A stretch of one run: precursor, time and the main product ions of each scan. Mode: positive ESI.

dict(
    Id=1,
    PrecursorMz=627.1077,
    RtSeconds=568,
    m_z=[81.0304,90.9761,99.0829,117.0895,158.9652,175.1300,186.1269,226.9495,233.1768,248.1651,284.8103,305.8707,313.2034,331.2294,352.8064,409.2671,420.8906,438.2869,445.2757,496.3433,545.3765,564.3798,621.4294,624.6193],
    I=[33,25,25,19,36,26,25,100,21,27,21,19,21,23,20,21,32,23,26,20,20,27,32,21]
)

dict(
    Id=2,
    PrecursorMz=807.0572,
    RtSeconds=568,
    m_z=[90.9754,99.0827,158.9613,226.9497,235.1576,243.9434,261.1520,294.9534,337.1064,420.8821,429.2926,430.9110,472.9024,498.8958,527.3077,609.0386,724.8736,764.1904,764.5326,765.2141,782.8689,783.2023,783.5297,783.8780,784.2214,785.5358,786.5403,796.9227,802.8683,803.5006,803.5670,804.1054,804.5917,805.0765,805.5316,807.0572],
    I=[3,3,4,27,3,3,3,4,3,3,3,3,3,3,3,3,3,4,3,3,4,7,10,5,6,4,3,3,3,3,3,3,5,5,7,100]
)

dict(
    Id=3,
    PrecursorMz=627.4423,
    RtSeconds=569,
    m_z=[81.0307,99.0798,117.0907,157.1239,158.9665,175.1345,186.1255,226.9515,247.8283,248.1632,267.1792,273.1864,389.2502,409.2684,438.2904,447.2932,467.3145,505.3320,563.3698,621.7756,625.4000],
    I=[24,26,44,37,33,26,26,100,52,21,43,25,23,38,35,55,32,33,26,21,22]
)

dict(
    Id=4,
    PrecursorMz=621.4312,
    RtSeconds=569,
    m_z=[87.0438,117.0927,118.0953,175.1301,215.1467,216.9228,226.9516,244.1638,247.8282,267.8477,272.1914,286.8586,331.2072,342.2330,343.2111,352.7935,408.2592,409.7731,438.2748,447.2908,467.2959,525.3446,573.3560,588.3716,603.4070,603.4542,617.9055,618.0643,618.3129,618.4143,618.7466,619.0812,619.3677,619.4265,619.5337,619.7457],
    I=[11,14,11,13,23,23,12,12,9,10,11,17,13,10,11,9,16,17,18,23,15,18,10,9,14,10,11,10,12,32,65,100,76,94,11,27]
)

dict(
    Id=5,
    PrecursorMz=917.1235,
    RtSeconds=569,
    m_z=[101.0947,115.0723,117.0928,119.0952,159.1395,175.1334,186.1173,226.9500,233.1750,273.1857,371.2411,379.9342,440.9708,445.2765,447.2909,504.3248,505.3382,560.3522,608.8853,621.4053,679.4641,735.4631,784.4942,795.5575,807.0621,853.5975,893.6175,893.6744,894.1176,894.3099,894.6169,913.6282,914.6444,915.1129,915.1664,917.1231],
    I=[4,8,4,4,5,6,5,12,4,4,9,5,4,4,4,4,10,4,4,5,5,5,5,5,4,4,8,8,10,5,7,4,7,4,5,100]
)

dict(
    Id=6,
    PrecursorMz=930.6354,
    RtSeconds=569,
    m_z=[117.0897,158.9659,159.1398,175.1315,216.9218,226.9481,389.2553,420.8800,447.2921,487.3197,503.3156,505.3320,563.3759,621.4260,622.4138,677.4313,679.4491,735.5046,737.4991,793.5242,795.5573,796.5562,844.0493,853.5831,901.6001,902.1031,902.6091,903.1029,911.6234,912.6149,913.6636,930.6403],
    I=[4,5,4,5,8,11,7,4,14,6,4,5,10,8,5,4,8,4,9,4,11,4,4,8,25,13,12,4,4,4,4,100]
)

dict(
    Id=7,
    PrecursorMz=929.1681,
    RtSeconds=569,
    m_z=[87.0483,99.0806,117.0902,175.1296,184.8866,226.9526,273.1897,284.8108,329.1904,329.2193,352.8936,389.2450,445.2847,448.3073,556.7715,563.3783,589.3813,621.4155,622.4175,679.4647,737.5063,738.5006,795.5413,853.5885,902.1074,911.6249,912.6152,925.6284,926.0569,926.1125,929.1730],
    I=[14,32,25,22,19,65,15,27,15,14,20,28,17,15,16,40,14,33,31,29,29,18,30,21,21,17,14,14,14,15,100]
)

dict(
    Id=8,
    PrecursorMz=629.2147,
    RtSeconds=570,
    m_z=[81.0479,99.0991,117.1126,157.1190,158.9947,175.1666,186.1581,226.9952,244.2141,247.8744,248.2081,267.2302,331.2791,389.3193,409.3429,438.3673,447.3773,503.4219,563.4769,621.5327,627.2352,627.5573,629.2159],
    I=[1,1,1,1,1,1,1,2,1,1,1,1,1,1,1,1,1,1,1,1,1,1,100]
)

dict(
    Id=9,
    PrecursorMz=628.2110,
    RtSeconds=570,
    m_z=[81.0455,117.1122,158.9931,175.1636,186.1610,226.9930,247.8796,267.2307,273.2422,305.9325,325.2776,389.3227,409.3470,447.3733,467.3961,503.4150,505.4347,561.4725,563.4867,621.5341,625.5258,628.2074],
    I=[11,7,4,6,9,6,7,6,6,7,7,10,6,8,6,5,6,5,7,8,4,100]
)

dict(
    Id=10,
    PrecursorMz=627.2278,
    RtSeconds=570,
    m_z=[81.0470,117.1145,158.9917,175.1634,186.1569,226.9946,233.2166,244.2143,247.8763,248.2100,273.2134,305.9269,325.2827,331.2682,389.3284,409.3397,420.9651,438.8733,445.3688,447.3759,467.3998,505.4283,525.4575,545.4741,561.4742,563.4862,621.5294],
    I=[34,64,45,33,33,85,30,34,73,43,33,30,45,32,67,59,52,100,37,83,35,31,41,32,34,34,35]
)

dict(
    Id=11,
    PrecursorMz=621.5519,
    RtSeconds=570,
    m_z=[81.0467,99.1012,117.1150,175.1682,216.9608,226.9970,244.2117,247.8774,255.2020,267.2283,313.2584,351.2915,371.3125,372.3138,380.3203,389.3167,409.8489,429.3638,437.3621,438.3703,447.3771,467.8968,487.4192,496.4153,505.4325,506.4358,525.4543,618.0304,618.1954,618.5259,618.7937,618.8616,619.1963,619.4839,619.5328,619.8657],
    I=[9,12,13,7,7,12,15,18,7,8,10,19,12,8,23,14,7,8,10,22,15,8,8,8,10,8,12,7,18,16,8,97,100,32,76,35]
)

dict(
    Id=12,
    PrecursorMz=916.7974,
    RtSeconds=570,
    m_z=[99.0967,115.0986,117.1113,159.1679,175.1694,186.1612,206.1740,215.1822,226.9930,233.2186,331.2988,369.3244,429.3575,430.9984,447.3737,505.4347,506.4377,563.4996,605.5161,621.5349,622.5419,642.0704,679.5970,737.6431,795.6937,853.7503,892.7731,893.7880,894.2950,894.8055,900.1205,911.7966,912.7883,914.3229,914.8182,916.7975],
    I=[4,3,2,2,2,3,3,3,11,5,4,2,2,3,3,3,2,3,2,4,2,3,4,3,4,3,2,8,13,3,3,2,2,6,9,100]
)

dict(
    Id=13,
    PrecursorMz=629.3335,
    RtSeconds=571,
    m_z=[117.1359,175.2012,186.1949,215.2284,227.0379,228.9034,233.2613,247.9252,267.2800,305.9880,344.7037,389.3973,409.4214,445.4542,447.4620,496.5206,505.5255,563.5817,621.6618,627.3479,627.6948,629.3345],
    I=[1,1,1,1,1,1,1,1,1,1,1,1,1,1,1,1,1,1,1,1,1,100]
)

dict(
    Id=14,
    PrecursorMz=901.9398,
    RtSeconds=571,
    m_z=[81.0598,87.0772,159.0275,200.1995,227.0368,269.2847,299.2335,329.3396,363.0675,431.0805,567.1085,573.6074,587.7717,843.8671,849.9031,850.3953,850.9040,853.8962,855.9255,856.4291,872.9127,878.8443,878.9333,879.4251,879.9362,880.4410,880.6204,880.9575,898.6287,899.2756,899.4667,899.6157,899.9615,900.3255,901.9418],
    I=[1,3,1,1,4,1,1,1,1,2,1,1,1,1,2,2,1,1,1,1,1,1,9,15,4,3,1,1,1,2,3,2,7,1,100]
)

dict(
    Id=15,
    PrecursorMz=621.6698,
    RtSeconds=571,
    m_z=[81.0636,115.1232,117.1351,159.0245,175.2010,186.1933,215.2319,217.0034,227.0393,233.2627,247.9248,267.9501,305.9866,342.3553,351.8696,371.3911,380.3841,389.3967,390.4033,408.4104,409.4261,438.4616,447.4602,466.4821,467.4915,497.0117,525.5444,563.5978,603.6440,618.2994,618.6456,618.9812,619.3163,619.6484,619.7050,619.9861],
    I=[9,7,12,11,18,19,7,10,11,12,25,8,15,7,7,8,8,13,10,11,7,20,24,7,17,7,10,9,11,12,16,100,90,59,9,18]
)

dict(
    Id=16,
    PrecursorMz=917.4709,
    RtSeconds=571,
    m_z=[99.1191,117.1405,157.1841,175.1931,201.0255,215.2253,217.0071,227.0394,244.2526,273.2896,313.3294,371.3870,389.3962,431.0742,447.4645,447.9928,505.5312,561.5714,563.5911,603.6417,621.6447,679.7164,680.7224,737.7890,795.8422,796.8468,864.9283,893.9634,894.4570,894.9699,911.9633,913.9749,914.4774,914.9413,914.9858,917.4723],
    I=[3,2,2,2,4,3,3,7,11,5,2,4,3,4,5,3,4,4,9,2,5,5,5,7,4,4,3,9,7,9,3,3,7,3,5,100]
)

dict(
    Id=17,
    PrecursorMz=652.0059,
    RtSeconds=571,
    m_z=[184.9602,219.0065,227.0366,228.0464,229.1958,243.0254,273.2903,337.1758,337.2346,338.2342,448.0739,624.4320,628.3257,628.4356,628.6659,628.8334,628.9987,629.3345,629.4199,629.5949,629.6675,629.7855,630.0068,630.3429,630.6791,648.6768,649.6777],
    I=[3,2,6,3,3,3,3,2,58,7,4,2,8,2,5,2,86,100,2,3,47,2,19,12,2,7,7]
)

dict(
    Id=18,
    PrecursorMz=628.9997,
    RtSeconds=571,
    m_z=[117.1355,186.1938,227.0385,247.9242,267.2780,273.2881,467.4868,505.5321,621.6578,629.0003],
    I=[1,1,1,1,1,1,1,1,1,100]
)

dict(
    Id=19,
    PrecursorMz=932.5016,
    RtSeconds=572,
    m_z=[117.1342,227.0379,447.4680,505.5288,563.5896,621.6494,622.6647,679.7202,737.7821,795.8441,853.9135,901.9458,902.4412,902.9541,929.5198,930.0239,930.5212,930.9915,932.5023],
    I=[1,1,1,1,1,1,1,1,1,1,1,2,2,1,3,3,2,9,100]
)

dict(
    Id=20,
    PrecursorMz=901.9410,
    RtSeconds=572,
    m_z=[87.0759,159.0235,197.1885,227.0382,241.1955,253.2377,255.2595,295.0371,318.0381,363.0721,431.0724,499.0859,567.1057,703.1319,815.3377,821.8726,849.8318,849.8963,850.3990,850.8973,856.4247,878.9327,879.4329,879.9295,880.2627,880.4281,880.9433,884.6115,897.9480,899.2850,899.4599,899.6136,899.9618,900.2767,900.3138,901.9437],
    I=[4,1,1,8,1,1,1,1,1,2,3,1,2,1,1,1,1,1,2,2,1,9,8,5,2,1,1,1,1,2,7,2,8,1,2,100]
)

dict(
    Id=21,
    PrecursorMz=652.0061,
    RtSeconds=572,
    m_z=[159.0219,227.0370,244.0414,252.9671,337.2327,338.2346,339.2393,363.0636,380.0597,408.4112,505.5256,583.1100,584.0125,605.6157,620.0150,620.6064,628.6536,628.7923,628.8602,628.9373,628.9965,629.1549,629.3343,629.4653,629.6066,629.6675,629.9178,630.0079,630.3331,630.6761,637.4130,648.3611,648.6749,649.6958],
    I=[6,6,5,3,58,6,2,3,3,3,2,2,2,2,2,2,7,3,3,2,100,3,92,2,3,54,3,28,10,4,2,2,6,8]
)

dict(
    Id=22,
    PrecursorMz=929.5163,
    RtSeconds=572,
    m_z=[117.1358,159.0242,227.0368,252.9682,271.2591,371.3856,389.3959,445.4440,447.4620,505.5291,561.5809,563.5948,587.7748,621.6535,622.6519,677.7064,679.7195,680.7214,737.7798,738.7823,793.8232,795.8442,853.9099,893.9605,907.9645,911.9763,912.9881,924.7127,924.8625,925.9688,927.8679,929.5207],
    I=[20,22,35,11,12,13,24,13,16,29,14,35,11,41,17,16,25,26,28,11,18,19,25,11,11,22,10,15,14,12,10,100]
)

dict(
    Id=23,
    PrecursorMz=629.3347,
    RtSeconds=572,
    m_z=[99.1194,117.1350,175.1996,186.1974,227.0411,247.9246,273.2925,305.9918,325.3448,447.4681,467.4866,505.5258,621.6606,627.3430,627.6835,629.3353],
    I=[1,1,1,1,1,1,1,1,1,1,1,1,1,1,1,100]
)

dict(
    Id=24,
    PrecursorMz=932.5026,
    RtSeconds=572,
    m_z=[227.0383,447.4645,505.5284,563.5931,621.6624,679.7157,737.7838,795.8503,901.9404,902.4396,929.5217,930.0214,930.5345,930.9943,932.5032],
    I=[1,1,1,1,1,1,1,1,1,1,3,3,2,4,100]
)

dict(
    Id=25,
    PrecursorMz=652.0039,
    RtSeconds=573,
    m_z=[159.0258,184.9694,227.0338,243.0110,244.0332,284.0019,337.2317,338.2386,339.2419,380.0536,393.1082,445.4526,587.0634,628.3346,628.6581,628.7148,628.7917,629.0011,629.3359,629.4338,629.6710,630.0026,630.3395,630.6659,648.3587,648.7055,649.0182,649.6642],
    I=[3,2,4,3,3,2,53,8,3,2,3,3,3,6,9,2,3,100,96,3,72,30,16,9,3,7,3,3]
)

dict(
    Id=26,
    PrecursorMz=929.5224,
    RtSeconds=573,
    m_z=[117.1354,213.1967,227.0374,273.7897,389.4017,447.4603,505.5267,563.5947,564.5898,619.6476,621.6520,622.6527,679.7166,680.7212,737.7789,795.8488,796.8491,853.9103,854.9181,901.9437,902.4430,911.9722,927.5445,929.5202],
    I=[25,12,30,13,34,19,39,36,12,13,49,17,54,18,41,33,14,40,23,22,22,28,13,100]
)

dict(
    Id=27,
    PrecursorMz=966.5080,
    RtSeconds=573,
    m_z=[159.0235,227.0368,321.2035,337.0615,353.0215,363.0516,421.0408,499.0947,635.1440,895.0403,901.9401,931.0026,931.4917,931.8267,932.0032,932.4999,933.0052,933.3655,933.4097,933.5079,933.8411,933.9832,934.0320,934.5088,943.0222,961.9989,963.9525,966.5025],
    I=[5,8,2,2,3,3,2,4,3,3,2,7,5,2,100,100,62,2,4,24,2,4,5,3,2,3,2,7]
)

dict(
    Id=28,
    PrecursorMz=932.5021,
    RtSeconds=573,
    m_z=[227.0372,563.5887,621.6532,679.7142,737.7791,795.8468,901.9395,902.4534,929.5233,930.0272,930.5247,930.9980,932.5011],
    I=[1,1,1,1,1,1,1,1,3,4,3,5,100]
)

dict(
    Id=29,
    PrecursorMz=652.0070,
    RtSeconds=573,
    m_z=[159.0243,184.9567,227.0412,337.1785,337.2314,338.2352,339.2327,448.0792,561.5891,622.7213,628.3257,628.6637,628.8989,629.0023,629.2631,629.3348,629.6104,629.6706,629.9980,630.3336,648.3422,648.6118,648.6882,649.0385,649.6910],
    I=[2,4,6,2,50,11,3,4,3,2,2,4,3,100,5,85,3,48,26,14,3,3,6,2,4]
)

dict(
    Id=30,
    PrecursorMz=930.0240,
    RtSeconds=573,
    m_z=[87.0730,117.1355,227.0370,387.3855,389.3981,447.4600,505.5271,506.5383,563.5875,564.5982,619.6409,621.6519,677.7045,679.7154,737.7803,738.7895,739.7955,795.8395,796.8500,797.8477,853.9036,854.9022,901.9614,902.4492,912.9693,927.9807,928.5123,930.0205],
    I=[9,20,22,8,12,21,26,10,31,11,9,27,9,26,16,13,10,20,9,8,18,9,10,9,8,9,12,100]
)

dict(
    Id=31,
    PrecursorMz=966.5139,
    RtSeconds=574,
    m_z=[159.0244,227.0345,337.2344,431.0759,931.4849,932.0027,932.3271,932.5023,933.0062,933.5074,934.0031,966.5065],
    I=[3,7,3,2,4,100,2,90,54,22,8,5]
)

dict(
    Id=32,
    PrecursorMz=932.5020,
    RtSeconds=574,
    m_z=[227.0380,447.4639,505.5264,679.7182,737.7792,853.9113,929.5198,930.0235,930.5293,930.9861,932.5024],
    I=[1,1,1,1,1,1,4,3,2,4,100]
)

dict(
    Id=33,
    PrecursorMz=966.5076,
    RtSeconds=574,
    m_z=[227.0399,337.2348,930.9719,931.4758,931.5191,932.0013,932.2181,932.2933,932.4990,932.9007,933.0061,933.5108,933.9977,934.5048,962.0459,962.5359,963.0006,966.5150],
    I=[12,5,5,3,3,94,3,3,100,2,48,21,6,2,3,2,2,3]
)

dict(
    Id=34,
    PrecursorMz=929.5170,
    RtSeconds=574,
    m_z=[115.1205,175.1987,227.0362,313.3169,387.3800,389.3975,447.4621,487.5131,505.5257,506.5264,545.5772,563.5928,564.5911,621.6559,679.7211,680.7286,737.7797,738.8101,795.8488,796.8582,853.9086,901.9411,907.9539,921.5056,927.3862,929.5247],
    I=[11,11,23,12,11,16,27,11,25,11,16,27,14,43,41,17,33,11,25,13,17,11,14,11,11,100]
)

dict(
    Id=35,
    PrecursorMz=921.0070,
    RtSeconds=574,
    m_z=[99.1182,101.1334,115.1178,117.1360,157.1744,206.2164,215.2305,227.0371,233.2626,244.2572,273.2790,302.3195,302.8235,331.3379,389.4183,431.0725,447.4707,505.5354,563.5899,621.6598,679.7214,737.7747,795.8528,853.8977,854.9279,893.9683,894.4618,894.9353,916.9705,917.3332,917.4703,917.9743,918.4175,918.4727,918.9772,921.0170],
    I=[13,12,8,13,5,10,9,10,9,7,5,15,5,6,9,5,8,11,9,12,11,12,13,6,6,6,7,5,78,5,100,59,5,27,10,5]
)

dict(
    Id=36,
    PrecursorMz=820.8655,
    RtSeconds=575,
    m_z=[91.0155,99.1153,159.0282,217.0066,222.1337,227.0367,244.0351,307.2757,353.3840,354.0488,383.2471,421.0397,431.0716,481.8567,549.0370,753.2039,764.4858,764.8105,765.1523,782.3252,786.3019,786.7914,786.8300,789.7724,797.8434,798.3752,799.3495,802.5024,815.5563,816.8373,817.6699,818.0122,818.2623,818.3940,818.8738,820.8639],
    I=[5,3,7,13,4,23,3,4,4,4,4,4,3,3,4,3,10,5,6,3,4,4,3,3,8,4,4,5,3,6,4,4,4,10,9,100]
)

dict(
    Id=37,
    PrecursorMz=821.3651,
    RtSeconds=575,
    m_z=[159.0240,177.1889,215.2554,217.0060,227.0379,266.0677,307.1495,353.0334,363.0609,380.0662,522.3324,621.6757,629.6469,761.6218,764.4700,764.7741,764.8185,769.3252,776.8465,777.2817,785.8330,786.3168,786.8167,797.8592,798.3622,798.8644,817.3697,817.5135,817.8632,818.0281,818.3254,818.3864,818.8820,819.4130,819.7139,821.3674],
    I=[3,3,3,3,12,3,3,3,3,4,3,3,2,3,4,4,3,3,2,4,3,4,5,10,6,7,3,3,3,3,4,6,10,5,3,100]
)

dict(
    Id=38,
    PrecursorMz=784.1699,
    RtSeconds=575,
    m_z=[101.1384,209.0615,218.9940,227.0349,267.2733,335.0086,344.6975,429.4497,438.4482,516.0873,617.3194,730.0665,739.0391,764.4793,764.8154,765.1681,765.4864,781.5033,781.8275,782.1837,782.4308,782.5070,782.5731,784.1681],
    I=[5,4,3,14,6,4,3,4,4,4,4,5,3,13,8,5,4,6,9,7,4,6,6,100]
)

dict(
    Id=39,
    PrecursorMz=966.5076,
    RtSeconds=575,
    m_z=[159.0252,184.9621,227.0373,337.2328,363.0648,388.9875,499.0913,567.1066,764.8375,921.9556,930.9796,931.4830,931.9998,932.3572,932.4132,932.5010,933.0042,933.5062,934.0072,934.5098,935.0059,939.6797,966.5036],
    I=[2,2,16,6,2,2,2,3,2,2,8,6,100,3,3,89,54,21,16,4,3,2,5]
)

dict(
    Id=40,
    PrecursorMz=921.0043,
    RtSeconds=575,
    m_z=[81.0606,99.1159,117.1360,159.0292,175.1999,215.2300,227.0368,233.2624,244.2597,255.2544,273.2909,302.3214,302.8270,389.4015,390.4034,418.4400,447.4598,505.5251,563.5886,564.5974,621.6595,679.7106,680.7202,737.7783,738.7815,795.8354,854.9041,893.9642,894.9617,895.4913,916.9667,917.4740,917.9775,918.4731,918.9755,919.3077],
    I=[8,17,13,7,21,8,23,7,14,7,11,22,9,7,9,7,9,15,20,8,15,16,10,21,10,16,8,11,16,6,72,100,84,18,12,16]
)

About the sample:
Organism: Homo sapiens
Mass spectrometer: maXis
Study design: Stool samples from people who do or do not consume fermented foods were analysed by untargeted LC-MS/MS to find metabolites linked to fermented food consumption. Samples come from a 4-week longitudinal cohort.
This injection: material: feces
Dataset: Danone fermentation study
Keywords: fecal, fermentation, fermented foods
Repository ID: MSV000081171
